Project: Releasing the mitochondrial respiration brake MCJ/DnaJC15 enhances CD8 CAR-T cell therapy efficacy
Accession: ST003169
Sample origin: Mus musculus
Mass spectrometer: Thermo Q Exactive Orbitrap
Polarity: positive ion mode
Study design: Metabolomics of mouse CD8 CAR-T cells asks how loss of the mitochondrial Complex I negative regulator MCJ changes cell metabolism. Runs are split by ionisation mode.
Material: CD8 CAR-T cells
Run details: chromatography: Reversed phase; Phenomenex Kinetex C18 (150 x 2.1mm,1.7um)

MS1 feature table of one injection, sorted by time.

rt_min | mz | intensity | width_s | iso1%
2.58 | 422.296 | 6.3e4 | 2 | -
2.59 | 85.076 | 6.6e5 | 2 | -
2.59 | 83.060 | 4.5e5 | 2 | -
2.59 | 99.055 | 4.0e5 | 2 | -
2.59 | 124.087 | 4.0e5 | 2 | -
2.59 | 113.071 | 4.0e5 | 2 | -
2.59 | 140.082 | 1.4e5 | 1 | -
2.59 | 97.076 | 7.2e4 | 1 | -
2.59 | 561.383 | 5.9e4 | 5 | -
2.59 | 228.232 | 4.0e4 | 3 | -
2.59 | 111.092 | 1.3e5 | 2 | -
2.59 | 101.071 | 8.2e4 | 2 | -
2.60 | 514.377 | 4.2e5 | 5 | 53
2.60 | 421.794 | 1.1e5 | 3 | -
2.60 | 776.577 | 1.0e5 | 2 | 37
2.60 | 195.993 | 4.3e4 | 8 | -
2.60 | 492.865 | 2.6e5 | 4 | 30
2.60 | 113.108 | 1.0e5 | 2 | -
2.60 | 537.393 | 8.7e4 | 4 | -
2.60 | 781.529 | 3.9e4 | 2 | -
2.61 | 428.373 | 1.1e5 | 7 | 24
2.61 | 516.855 | 9.3e4 | 5 | 73
2.61 | 737.503 | 6.3e4 | 2 | 47
2.61 | 494.842 | 1.2e5 | 6 | 50
2.61 | 111.020 | 5.4e5 | 11 | -
2.61 | 470.351 | 4.5e5 | 5 | 49
2.61 | 492.364 | 4.2e5 | 5 | -
2.61 | 90.008 | 6.8e4 | 3 | -
2.61 | 851.252 | 5.7e4 | 12 | -
2.62 | 688.521 | 5.9e5 | 3 | 40
2.62 | 693.476 | 9.0e4 | 3 | 40
2.62 | 473.330 | 6.6e4 | 4 | 40
2.62 | 113.071 | 5.5e5 | 2 | -
2.62 | 451.317 | 6.5e4 | 5 | 39
2.63 | 878.641 | 3.9e4 | 6 | 65
2.63 | 644.495 | 8.8e5 | 2 | 35
2.63 | 448.337 | 3.0e5 | 6 | 44
2.63 | 472.828 | 1.4e5 | 6 | 19
2.63 | 478.322 | 1.3e5 | 5 | 37
2.63 | 649.450 | 1.1e5 | 2 | 30
2.63 | 123.079 | 1.1e5 | 5 | -
2.63 | 372.347 | 1.0e5 | 6 | -
2.63 | 471.354 | 8.2e4 | 4 | -
2.63 | 834.616 | 7.2e4 | 5 | 45
2.63 | 782.607 | 5.7e4 | 2 | -
2.63 | 852.250 | 4.9e4 | 12 | -
2.63 | 71.611 | 4.3e4 | 2 | -
2.64 | 102.128 | 6.0e5 | 26 | -
2.64 | 450.815 | 1.1e5 | 6 | 23
2.64 | 790.589 | 9.4e4 | 4 | -
2.64 | 782.521 | 6.5e4 | 3 | -
2.64 | 600.469 | 1.2e6 | 3 | 31
2.64 | 605.424 | 1.3e5 | 3 | 41
2.64 | 850.252 | 8.1e4 | 11 | -
2.64 | 387.310 | 6.1e4 | 3 | -
2.64 | 66.719 | 5.9e4 | 2 | -
2.64 | 239.664 | 3.9e4 | 5 | -
2.65 | 202.078 | 1.1e6 | 17 | -
2.65 | 99.056 | 5.4e5 | 2 | -
2.65 | 124.087 | 5.0e5 | 1 | -
2.65 | 83.061 | 4.3e5 | 2 | -
2.65 | 561.397 | 1.7e5 | 3 | 39
2.65 | 111.092 | 1.4e5 | 4 | -
2.65 | 113.108 | 1.3e5 | 1 | -
2.65 | 449.341 | 4.9e4 | 6 | -
2.65 | 584.473 | 4.4e4 | 2 | -
2.65 | 339.345 | 1.3e5 | 7 | -
2.65 | 791.594 | 3.9e4 | 4 | -
2.66 | 517.371 | 2.1e5 | 3 | 29
2.66 | 703.543 | 7.0e4 | 6 | -
2.66 | 540.447 | 5.6e4 | 2 | -
2.66 | 408.281 | 4.6e4 | 2 | -
2.66 | 83.061 | 6.1e5 | 1 | -
2.66 | 402.321 | 3.1e5 | 2 | 25
2.66 | 124.087 | 2.7e5 | 1 | -
2.66 | 746.563 | 1.6e5 | 6 | 38
2.66 | 430.353 | 1.5e5 | 3 | 31
2.66 | 816.552 | 8.2e4 | 33 | -
2.66 | 428.802 | 5.5e4 | 5 | -
2.66 | 819.068 | 4.4e4 | 20 | -
2.67 | 151.096 | 5.1e4 | 3 | -
2.67 | 338.342 | 6.1e5 | 7 | -
2.67 | 429.319 | 5.9e5 | 5 | 23
2.67 | 473.345 | 3.7e5 | 3 | 26
2.67 | 87.064 | 2.9e5 | 14 | -
2.67 | 702.537 | 2.2e5 | 6 | -
2.67 | 407.277 | 1.9e5 | 2 | -
2.67 | 496.421 | 1.1e5 | 3 | 27
2.67 | 89.843 | 4.6e4 | 14 | -
2.67 | 451.363 | 4.1e4 | 2 | -
2.67 | 700.455 | 4.0e4 | 34 | -
2.68 | 424.363 | 1.3e6 | 5 | 24
2.68 | 67.042 | 1.0e5 | 67 | -
2.68 | 452.395 | 1.4e5 | 5 | 31
2.69 | 380.337 | 9.7e5 | 5 | 21
2.69 | 385.293 | 4.1e5 | 5 | 22
2.69 | 363.311 | 2.4e5 | 5 | 22
2.69 | 817.054 | 9.3e4 | 34 | -
2.69 | 407.337 | 6.7e4 | 3 | -
2.69 | 783.620 | 4.2e4 | 9 | -
2.69 | 326.378 | 5.4e5 | 5 | 23
2.69 | 408.368 | 1.9e5 | 5 | 29
2.69 | 158.096 | 8.8e4 | 99 | -
2.69 | 311.256 | 5.7e4 | 4 | -
2.70 | 83.061 | 4.8e5 | 1 | -
2.70 | 614.484 | 2.8e5 | 7 | 31
2.70 | 658.510 | 2.2e5 | 6 | 40
2.70 | 124.087 | 2.1e5 | 1 | -
2.70 | 99.055 | 1.9e5 | 1 | -
2.70 | 111.092 | 9.9e4 | 2 | -
2.70 | 575.413 | 4.2e4 | 8 | -
2.70 | 364.342 | 1.5e5 | 5 | 25
2.70 | 320.288 | 4.6e4 | 3 | -
2.70 | 336.311 | 4.1e5 | 5 | 20
2.70 | 341.266 | 2.9e5 | 5 | 20
2.71 | 531.387 | 4.4e4 | 8 | 32
2.71 | 86.953 | 6.0e5 | 7 | -
2.71 | 570.458 | 3.0e5 | 8 | 33
2.71 | 87.064 | 2.9e5 | 4 | -
2.71 | 130.159 | 2.8e5 | 3 | -
2.71 | 319.284 | 2.5e5 | 3 | -
2.71 | 89.843 | 4.8e4 | 2 | -
2.71 | 398.363 | 3.9e4 | 8 | -
2.72 | 526.432 | 3.1e5 | 11 | 39
2.72 | 89.619 | 9.1e4 | 4 | -
2.73 | 79.029 | 1.2e5 | 87 | -
2.73 | 297.240 | 9.2e4 | 3 | 21
2.73 | 275.258 | 3.9e4 | 3 | -
2.74 | 111.092 | 1.4e5 | 3 | -
2.74 | 101.071 | 9.2e4 | 4 | -
2.74 | 140.118 | 4.2e4 | 4 | -
2.74 | 402.321 | 2.1e5 | 4 | 23
2.74 | 113.107 | 8.7e4 | 3 | -
2.75 | 74.096 | 1.3e6 | 1 | -
2.75 | 407.277 | 1.4e5 | 4 | 26
2.75 | 430.353 | 1.1e5 | 4 | 27
2.75 | 85.076 | 9.2e5 | 3 | 2
2.75 | 83.061 | 6.8e5 | 2 | -
2.75 | 113.071 | 6.7e5 | 3 | 5
2.75 | 99.055 | 5.2e5 | 3 | -
2.75 | 124.087 | 4.2e5 | 2 | -
2.75 | 87.092 | 2.5e5 | 4 | -
2.75 | 140.082 | 1.8e5 | 4 | -
2.75 | 126.103 | 1.8e5 | 4 | -
2.75 | 110.071 | 1.2e5 | 4 | -
2.75 | 97.076 | 1.2e5 | 4 | -
2.75 | 112.087 | 1.1e5 | 4 | -
2.75 | 123.079 | 1.0e5 | 2 | -
2.75 | 122.071 | 8.8e4 | 3 | -
2.75 | 101.035 | 7.7e4 | 4 | -
2.75 | 95.061 | 7.0e4 | 4 | -
2.75 | 153.113 | 6.9e4 | 3 | -
2.75 | 136.087 | 5.6e4 | 3 | -
2.75 | 107.061 | 4.5e4 | 6 | -
2.75 | 115.050 | 4.1e4 | 3 | -
2.75 | 98.071 | 4.0e4 | 4 | -
2.75 | 138.103 | 3.9e4 | 4 | -
2.75 | 167.129 | 3.9e4 | 4 | -
2.77 | 89.843 | 4.7e4 | 2 | -
2.77 | 675.477 | 4.2e4 | 3 | 60
2.78 | 86.953 | 5.9e5 | 12 | -
2.78 | 482.405 | 4.4e5 | 6 | 31
2.78 | 87.064 | 2.9e5 | 2 | -
2.78 | 284.331 | 2.5e5 | 10 | 23
2.78 | 409.292 | 5.0e4 | 3 | -
2.78 | 89.843 | 4.6e4 | 2 | -
2.78 | 653.463 | 4.5e4 | 3 | 84
2.78 | 631.952 | 4.2e4 | 3 | 51
2.79 | 487.361 | 1.0e5 | 7 | 22
2.79 | 202.078 | 1.0e6 | 3 | -
2.79 | 443.334 | 2.9e5 | 4 | 24
2.80 | 438.379 | 7.6e5 | 4 | 22
2.80 | 466.410 | 7.2e4 | 4 | 32
2.80 | 631.450 | 6.5e4 | 3 | -
2.81 | 394.353 | 1.1e6 | 4 | 23
2.81 | 83.061 | 4.4e5 | 1 | -
2.81 | 399.308 | 3.6e5 | 4 | 24
2.81 | 124.087 | 3.2e5 | 1 | -
2.81 | 87.064 | 2.8e5 | 4 | -
2.81 | 377.326 | 2.2e5 | 4 | 29
2.81 | 89.619 | 8.2e4 | 1 | -
2.81 | 422.384 | 2.0e5 | 4 | 28
2.81 | 609.437 | 9.2e4 | 3 | 47
2.82 | 113.071 | 4.3e5 | 1 | -
2.82 | 99.055 | 3.5e5 | 1 | -
2.82 | 587.424 | 1.3e5 | 3 | 56
2.82 | 111.092 | 9.3e4 | 2 | -
2.82 | 110.020 | 1.3e6 | 2 | -
2.82 | 565.411 | 1.7e5 | 3 | 61
2.82 | 89.843 | 4.7e4 | 2 | -
2.83 | 102.128 | 6.6e5 | 9 | -
2.83 | 350.327 | 5.6e5 | 4 | 19
2.83 | 355.282 | 2.9e5 | 4 | 21
2.83 | 378.358 | 2.1e5 | 4 | 25
2.83 | 333.300 | 1.3e5 | 6 | 25
2.83 | 151.096 | 7.3e4 | 4 | -
2.84 | 543.398 | 2.2e5 | 3 | 72
2.84 | 110.522 | 1.2e5 | 13 | -
2.84 | 450.379 | 5.3e4 | 3 | -
2.85 | 567.889 | 4.7e4 | 3 | -
